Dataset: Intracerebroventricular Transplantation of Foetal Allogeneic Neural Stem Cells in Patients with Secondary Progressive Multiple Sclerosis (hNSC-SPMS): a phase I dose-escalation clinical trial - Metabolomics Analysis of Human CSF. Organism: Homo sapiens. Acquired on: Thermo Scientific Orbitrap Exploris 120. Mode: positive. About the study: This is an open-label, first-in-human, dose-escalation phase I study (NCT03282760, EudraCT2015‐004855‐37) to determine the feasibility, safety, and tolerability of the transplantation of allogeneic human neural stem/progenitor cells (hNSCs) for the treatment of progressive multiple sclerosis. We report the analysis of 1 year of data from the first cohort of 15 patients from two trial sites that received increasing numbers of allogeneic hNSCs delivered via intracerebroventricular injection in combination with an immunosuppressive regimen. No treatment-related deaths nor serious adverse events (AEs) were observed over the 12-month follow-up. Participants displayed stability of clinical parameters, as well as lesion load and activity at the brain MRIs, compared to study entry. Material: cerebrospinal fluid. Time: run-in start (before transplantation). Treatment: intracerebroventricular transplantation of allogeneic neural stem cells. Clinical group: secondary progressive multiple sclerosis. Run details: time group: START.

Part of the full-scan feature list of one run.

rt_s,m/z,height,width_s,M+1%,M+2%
3,99.014,1.6e6,7,-,-
3,131.974,8.1e5,6,-,-
4,98.512,2.5e7,7,-,-
4,89.507,1.5e7,6,0,2
4,110.020,5.0e6,7,-,-
4,141.959,4.3e6,6,3,3
4,182.985,4.1e6,6,5,-
4,159.969,1.7e6,6,4,-
4,154.990,1.5e6,7,5,-
4,97.515,1.4e6,7,-,-
4,77.999,1.2e6,6,-,-
4,74.096,1.1e6,6,-,-
4,88.509,9.6e5,6,-,-
4,90.009,9.6e5,7,-,-
4,118.528,8.4e5,7,-,-
4,113.964,3.7e6,6,2,-
4,87.004,1.7e6,6,-,-
35,73.532,6.0e7,2,0,-
35,74.531,7.9e6,2,-,-
35,74.032,6.6e6,1,-,-
35,81.521,6.1e6,2,1,2
35,70.013,2.8e6,2,-,-
35,125.986,2.1e6,1,-,-
35,102.034,1.4e6,2,15,4
36,82.537,1.4e8,2,0,-
36,94.045,3.0e7,2,0,-
36,151.035,2.6e7,2,5,15
36,83.536,2.3e7,2,-,-
36,90.526,8.5e6,2,-,-
36,110.009,7.4e6,2,12,-
36,265.016,3.4e6,2,23,3
36,152.036,3.3e6,2,9,-
36,79.018,2.5e6,2,-,-
36,92.040,2.2e6,2,-,-
36,223.989,2.0e6,2,24,-
36,82.014,1.1e6,1,-,-
36,89.545,9.5e5,2,-,-
36,167.013,7.1e5,2,-,-
36,71.029,1.8e7,2,1,1
36,83.038,1.7e7,2,-,-
36,128.019,1.2e7,2,12,13
36,102.553,4.7e6,2,-,-
36,95.044,4.3e6,2,-,-
36,94.546,3.6e6,2,-,-
36,96.553,2.5e6,2,-,-
36,100.025,1.9e6,2,12,13
36,72.028,1.6e6,2,-,-
36,169.046,1.3e6,2,14,-
36,91.045,9.6e5,2,-,-
36,146.030,9.6e5,2,12,15
36,123.040,4.5e6,2,4,14
36,94.547,2.5e6,2,-,-
36,74.033,1.9e6,1,-,-
36,91.543,1.3e6,2,-,-
36,84.038,1.2e6,2,-,-
36,141.051,7.4e5,2,17,17
36,242.000,6.3e6,2,21,25
36,71.529,1.6e6,2,-,-
36,267.013,9.8e5,2,-,-
37,82.014,1.0e6,1,-,-
37,112.006,1.0e6,2,-,-
37,147.113,1.2e6,2,-,-
37,318.937,1.5e6,1,21,25
37,386.925,1.1e6,1,25,27
37,522.900,8.4e5,1,28,23
37,454.912,8.1e5,1,-,-
37,268.961,8.1e5,1,24,24
37,140.068,8.0e5,2,-,-
38,272.944,7.0e6,2,11,14
38,204.957,3.8e6,2,10,14
38,408.919,3.8e6,2,16,14
38,340.932,3.8e6,2,12,14
38,476.907,3.1e6,2,18,16
38,612.882,2.6e6,2,20,12
38,816.844,1.5e6,2,34,20
38,884.832,1.2e6,2,31,19
38,623.879,7.4e5,2,19,-
39,736.858,6.4e6,1,9,-
39,544.895,2.9e6,2,19,13
39,872.833,2.8e6,1,17,-
39,680.869,2.3e6,2,23,17
39,748.857,2.1e6,2,28,16
39,940.820,1.8e6,1,17,-
39,759.854,1.8e6,2,24,-
39,691.866,1.8e6,2,53,-
39,725.860,1.7e6,2,48,-
39,793.848,1.4e6,2,-,-
39,827.842,1.4e6,2,-,-
39,737.359,1.4e6,1,13,-
39,861.835,1.3e6,1,40,-
39,669.372,1.3e6,1,41,-
39,657.873,1.2e6,2,-,-
39,635.378,1.0e6,1,-,-
39,895.829,9.9e5,2,38,-
39,839.340,9.7e5,1,126,-
39,929.823,8.9e5,2,44,-
39,907.328,8.9e5,1,105,-
39,726.362,7.1e5,1,112,-
39,226.951,1.2e8,2,3,1
39,430.914,3.0e7,1,7,2
39,362.926,2.9e7,1,6,2
39,158.964,2.6e7,2,2,1
39,498.901,2.2e7,1,7,-
39,634.876,2.0e7,1,9,3
39,702.864,1.9e7,1,11,4
39,566.889,1.9e7,1,8,-
39,770.851,1.4e7,1,12,3
39,838.839,1.1e7,1,11,4
39,294.939,1.0e7,2,5,-
39,668.870,6.9e6,1,8,-
39,906.826,6.3e6,1,15,4
39,242.925,5.0e6,2,-,-
39,804.845,4.9e6,1,10,-
39,425.215,4.8e6,4,22,4
39,600.883,3.5e6,1,8,-
39,446.888,1.8e6,1,-,-
39,974.814,1.7e6,1,-,-
39,378.900,1.7e6,1,-,-
39,353.266,1.6e6,4,26,-
39,703.366,1.5e6,1,-,-
39,559.132,1.5e6,4,45,32
39,710.851,1.4e6,1,-,-
39,805.347,1.4e6,1,-,-
39,771.353,1.4e6,1,130,-
39,744.845,1.2e6,1,15,-
39,514.875,1.2e6,1,-,-
39,676.857,1.2e6,1,-,-
39,812.832,1.1e6,1,18,-
39,310.913,1.0e6,2,-,-
39,873.334,9.9e5,1,19,-
39,778.838,9.7e5,1,-,-
39,633.151,9.4e5,4,43,-
39,582.863,9.3e5,1,-,-
39,880.819,8.7e5,1,-,-
39,846.826,8.4e5,1,28,-
39,642.863,8.0e5,1,-,-
39,424.897,7.7e5,2,-,-
39,767.842,7.6e5,1,-,-
39,220.935,7.5e5,2,-,-
39,718.838,7.5e5,1,-,-
39,90.977,3.6e7,2,1,-
39,485.113,1.5e6,4,33,21
39,288.922,1.4e6,2,-,-
39,135.003,7.2e5,2,-,-
39,420.885,1.1e7,1,-,-
39,352.898,1.1e7,1,-,-
39,410.856,6.3e6,1,-,-
39,219.083,4.2e6,1,-,-
39,412.853,4.2e6,1,-,-
39,175.119,3.4e6,2,7,-
39,284.910,3.0e6,1,-,-
39,197.101,1.9e6,1,-,-
40,216.923,4.4e7,1,2,32
40,342.869,5.3e6,1,-,-
40,344.866,3.8e6,1,-,-
40,232.897,2.4e6,1,-,-
40,189.160,1.3e6,2,-,-
40,654.717,1.2e6,1,-,-
40,234.894,8.5e5,1,-,-
40,714.672,8.1e5,1,-,-
40,206.894,1.3e7,1,-,-
40,208.891,8.6e6,1,-,-
40,264.853,6.0e6,1,-,-
40,266.850,5.9e6,1,-,-
40,392.796,5.4e6,1,-,-
40,324.808,4.9e6,1,-,-
40,322.811,4.1e6,1,-,-
40,390.799,4.1e6,1,-,-
40,332.840,3.8e6,1,-,-
40,334.837,3.5e6,1,-,-
40,394.793,2.7e6,1,-,-
40,326.805,2.3e6,1,-,-
40,268.847,2.1e6,1,-,-
40,148.935,1.5e6,1,-,-
40,210.888,1.4e6,1,-,-
40,222.868,1.2e6,1,-,-
40,224.865,7.4e5,1,-,-
40,80.948,2.9e7,2,-,-
40,82.945,1.1e7,2,-,-
40,382.767,5.8e6,1,-,-
40,138.906,4.0e6,1,-,-
40,440.725,3.9e6,1,-,-
40,380.770,3.6e6,1,-,-
40,384.764,3.5e6,1,-,-
40,442.723,3.4e6,1,-,-
40,498.684,3.0e6,1,-,-
40,140.904,2.9e6,1,-,-
40,96.922,2.9e6,1,-,-
40,500.681,2.7e6,1,-,-
40,438.728,2.1e6,1,-,-
40,558.640,2.0e6,1,-,-
40,556.643,1.7e6,1,-,-
40,502.678,1.5e6,1,-,-
40,444.720,1.3e6,1,-,-
40,496.687,1.3e6,1,-,-
40,188.176,1.3e6,1,-,-
40,386.761,1.1e6,1,-,-
40,398.741,9.5e5,1,-,-
40,98.919,7.8e5,1,-,-
40,256.821,1.5e7,1,-,-
40,254.824,1.1e7,1,-,-
40,372.738,8.4e6,1,-,-
40,314.779,7.8e6,1,-,-
40,430.697,7.0e6,1,-,-
40,374.735,6.9e6,1,-,-
40,258.818,6.9e6,1,-,-
40,432.694,6.5e6,1,-,-
40,169.058,6.4e6,1,5,-
40,198.862,6.2e6,1,-,-
40,196.865,6.2e6,1,-,-
40,316.776,5.2e6,1,-,-
40,191.040,5.0e6,2,5,-
40,312.782,4.9e6,1,-,-
40,490.652,4.6e6,1,-,-
40,488.655,4.2e6,1,-,-
40,370.741,4.2e6,1,-,-
40,434.691,3.6e6,1,-,-
40,548.611,3.1e6,1,-,-
40,428.699,3.1e6,1,-,-
40,492.649,2.9e6,1,-,-
40,376.732,2.7e6,1,-,-
40,606.570,2.7e6,1,-,-
40,546.614,2.4e6,1,-,-
40,550.608,2.4e6,1,-,-
40,782.443,2.3e6,1,-,-
40,608.567,2.3e6,1,-,-
40,200.859,1.9e6,2,-,-
40,780.446,1.8e6,1,-,-
40,604.573,1.7e6,1,-,-
40,260.815,1.7e6,1,-,-
40,784.440,1.7e6,1,-,-
40,318.773,1.6e6,1,-,-
40,486.658,1.6e6,1,-,-
40,388.712,1.2e6,1,-,-
40,610.564,1.2e6,1,-,-
40,272.795,1.2e6,1,-,-
40,248.999,1.2e6,2,-,-
40,664.529,1.2e6,1,-,-
40,448.668,1.2e6,1,-,-
40,666.526,1.1e6,1,-,-
40,494.647,1.1e6,1,-,-
40,446.671,1.1e6,1,-,-
40,786.437,1.1e6,1,-,-
40,436.688,1.0e6,1,-,-
40,390.709,1.0e6,1,-,-
40,552.605,1.0e6,1,-,-
40,506.626,9.3e5,1,-,-
40,778.449,9.0e5,1,-,-
40,544.617,8.7e5,1,-,-
40,306.957,8.5e5,1,-,-
40,270.798,8.5e5,1,-,-
40,662.531,8.5e5,1,-,-
40,330.753,8.0e5,1,-,-
40,722.487,7.1e5,1,-,-
40,504.629,7.1e5,1,-,-
41,203.052,6.4e7,1,7,1
41,147.076,1.7e7,1,5,-
41,104.107,1.2e7,1,5,-
41,205.068,7.9e6,1,7,-
41,130.050,4.0e6,1,-,-
41,175.058,3.2e6,1,-,-
41,494.843,3.0e6,1,6,65
41,219.026,2.7e6,1,-,-
41,492.846,2.0e6,1,5,-
41,196.118,9.0e5,1,-,-
41,670.716,8.9e5,1,-,-
41,140.068,8.7e5,2,-,-
41,151.048,8.3e5,1,-,-
41,610.760,7.5e5,1,-,-
41,612.757,7.5e5,1,-,-
41,145.049,7.4e5,1,-,-
41,114.066,4.5e7,1,4,-
41,162.112,3.7e7,1,7,-
41,318.970,4.0e6,2,7,60
41,383.116,3.2e6,1,15,-
41,376.928,2.6e6,2,7,97
41,188.103,2.4e6,1,-,-
41,261.011,8.7e5,1,-,-
41,380.922,8.3e5,2,-,-
41,552.802,8.0e5,1,-,-
41,227.125,2.3e7,1,-,-
41,74.060,1.6e7,1,2,-
41,76.076,2.3e6,1,-,-
41,83.060,2.0e6,1,-,-
42,132.077,2.1e7,1,4,1
42,181.008,2.4e6,1,-,-
42,154.059,2.0e6,1,-,-
42,249.107,1.4e6,1,-,-
42,332.095,1.0e6,1,-,-
42,121.072,3.8e6,1,-,-
42,263.074,1.2e6,3,11,-
42,177.039,3.0e6,1,-,-
42,244.079,9.0e5,2,-,-
42,141.018,7.5e5,1,-,-
42,204.123,2.3e7,1,10,-
42,215.016,1.8e7,1,7,-
42,236.998,8.9e6,1,-,-
42,118.086,7.8e6,2,5,4
42,132.102,6.7e6,1,6,-
42,229.155,4.3e6,1,-,-
42,241.155,4.2e6,1,-,-
42,130.050,4.0e6,1,5,-
42,182.081,3.7e6,1,9,-
42,169.036,3.1e6,1,-,-
42,221.003,2.8e6,1,-,-
42,262.128,2.7e6,1,-,-
42,247.042,2.7e6,2,8,4
42,203.139,2.2e6,1,-,-
42,160.133,2.1e6,1,9,-
42,261.058,2.0e6,1,11,-
42,218.139,1.5e6,1,-,-
42,159.028,1.3e6,1,-,-
42,230.186,9.8e5,1,-,-
42,258.980,9.1e5,1,-,-
42,156.077,8.9e5,1,-,-
42,86.097,7.9e5,1,-,-
42,282.120,7.9e5,1,-,-
43,166.086,2.3e6,1,9,-
53,172.977,2.0e6,6,4,1
54,169.036,1.2e6,1,5,-
54,150.058,8.0e5,1,-,-
54,210.061,1.5e6,1,-,-
54,137.046,1.2e6,1,-,-
54,129.018,8.8e5,1,-,-
54,215.016,2.3e7,1,7,1
54,437.973,1.4e6,1,28,-
54,242.982,1.2e6,2,7,-
54,335.978,1.0e6,1,9,-
54,287.980,9.1e5,1,8,50
54,153.041,8.0e5,1,14,-
55,403.233,3.8e6,68,-,-
55,130.050,2.8e6,1,4,-
55,371.101,2.0e6,67,-,-
55,145.050,8.6e5,67,-,-
55,223.064,7.8e5,68,-,-
55,182.081,4.7e6,1,10,-
55,165.055,8.9e5,1,8,-
57,172.977,2.1e6,8,5,-
57,331.284,1.6e6,68,-,-
57,313.274,7.1e5,68,-,-
59,132.102,4.5e6,8,7,-
67,232.980,1.2e6,7,-,-
68,100.510,7.9e5,61,-,-
70,463.131,9.0e5,68,34,-
73,99.512,1.9e6,61,2,-
74,404.236,8.3e5,68,14,-
87,90.526,9.6e5,60,-,-
87,166.086,3.0e6,14,10,-
89,158.961,3.2e6,47,2,-
103,186.956,1.2e6,45,4,-
104,384.115,2.7e6,1,14,-
105,181.072,2.2e6,1,7,-
106,144.982,1.8e6,4,5,50
106,207.110,1.3e6,1,9,-
106,185.128,1.2e6,1,10,2
107,205.097,8.5e6,1,12,-
107,188.071,6.8e6,1,12,-
107,95.061,2.4e6,2,4,-
108,247.144,8.8e5,1,-,-
108,130.159,7.8e5,2,9,-
109,241.204,1.2e6,1,32,-
110,195.088,1.4e6,1,-,-
110,202.048,9.4e5,1,-,-
111,180.102,1.2e6,1,-,-
111,111.020,2.0e6,21,-,-
112,287.233,7.9e5,1,-,-
112,371.101,1.0e6,19,-,-
113,171.099,4.1e6,1,7,-
113,403.233,3.9e6,17,-,-
113,113.964,8.8e5,15,-,-
114,112.018,8.3e5,20,-,-
114,246.243,7.3e5,1,-,-
115,98.512,4.2e6,23,-,-
115,425.215,1.6e6,21,21,-
115,404.236,8.6e5,17,15,-
116,182.985,2.2e6,2,5,11
116,141.959,9.1e5,2,-,-
116,90.977,7.8e5,1,-,-
116,167.055,6.4e6,1,4,7
116,149.045,4.9e6,1,4,6
116,190.071,3.3e6,1,5,8
117,89.507,2.8e6,19,-,-
117,154.990,1.2e6,16,-,-
117,185.115,6.2e6,2,9,-
117,163.133,1.1e6,2,7,-
117,146.980,3.0e6,16,5,-
118,229.141,8.9e5,1,14,-
118,114.073,1.4e7,1,5,4
119,144.982,6.0e6,16,5,-
119,274.274,3.5e6,1,16,-
119,233.078,1.4e6,1,-,-
119,110.020,6.3e6,15,-,-
120,226.180,2.0e6,1,14,-
120,244.191,1.8e6,1,12,-
120,266.173,1.2e6,1,14,-
120,405.285,8.2e5,2,22,-
120,427.267,4.8e6,2,23,3
120,387.274,8.8e5,2,27,-
122,230.248,9.7e6,1,15,1
123,776.233,2.9e6,8,73,-
